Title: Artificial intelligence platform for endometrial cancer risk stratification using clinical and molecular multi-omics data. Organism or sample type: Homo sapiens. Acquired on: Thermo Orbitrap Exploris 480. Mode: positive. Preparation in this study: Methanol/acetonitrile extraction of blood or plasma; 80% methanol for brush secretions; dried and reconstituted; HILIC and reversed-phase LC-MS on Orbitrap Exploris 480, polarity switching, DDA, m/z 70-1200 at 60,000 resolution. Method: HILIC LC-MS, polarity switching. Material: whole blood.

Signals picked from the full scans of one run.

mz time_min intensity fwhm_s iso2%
299.237 0.42 5.6e5 3 -
756.380 0.42 5.0e5 3 -
351.162 0.42 4.9e5 2 -
276.054 0.42 4.8e5 3 -
452.394 0.44 2.4e6 3 -
273.222 0.44 2.2e6 3 -
424.363 0.44 1.7e6 3 -
407.337 0.44 1.2e6 3 -
480.426 0.44 9.5e5 3 -
658.413 0.44 6.7e5 3 -
435.368 0.44 6.3e5 3 -
504.321 0.44 5.3e5 3 -
381.315 0.44 5.2e5 4 -
283.242 0.45 1.6e6 3 -
367.157 0.45 8.1e5 3 -
431.126 0.45 5.2e5 3 -
496.420 0.46 2.7e6 3 -
468.389 0.46 1.8e6 3 -
354.090 0.46 1.2e6 3 -
471.895 0.46 1.1e6 3 -
924.270 0.47 1.4e6 3 -
623.503 0.47 6.0e5 4 -
297.221 0.47 5.2e5 4 -
495.265 0.48 5.7e6 3 -
73.718 0.48 5.1e6 3 -
564.395 0.48 4.7e6 3 -
337.273 0.48 4.3e6 3 -
615.497 0.48 3.1e6 3 -
617.514 0.48 3.0e6 3 -
73.829 0.48 2.5e6 3 -
776.230 0.48 2.3e6 3 60
599.503 0.48 2.2e6 3 -
702.213 0.48 2.1e6 3 -
536.165 0.48 2.1e6 3 -
460.333 0.48 1.9e6 3 -
439.203 0.48 1.8e6 3 -
680.479 0.48 1.8e6 3 -
641.513 0.48 1.7e6 3 -
613.482 0.48 1.7e6 3 -
503.107 0.48 1.6e6 3 -
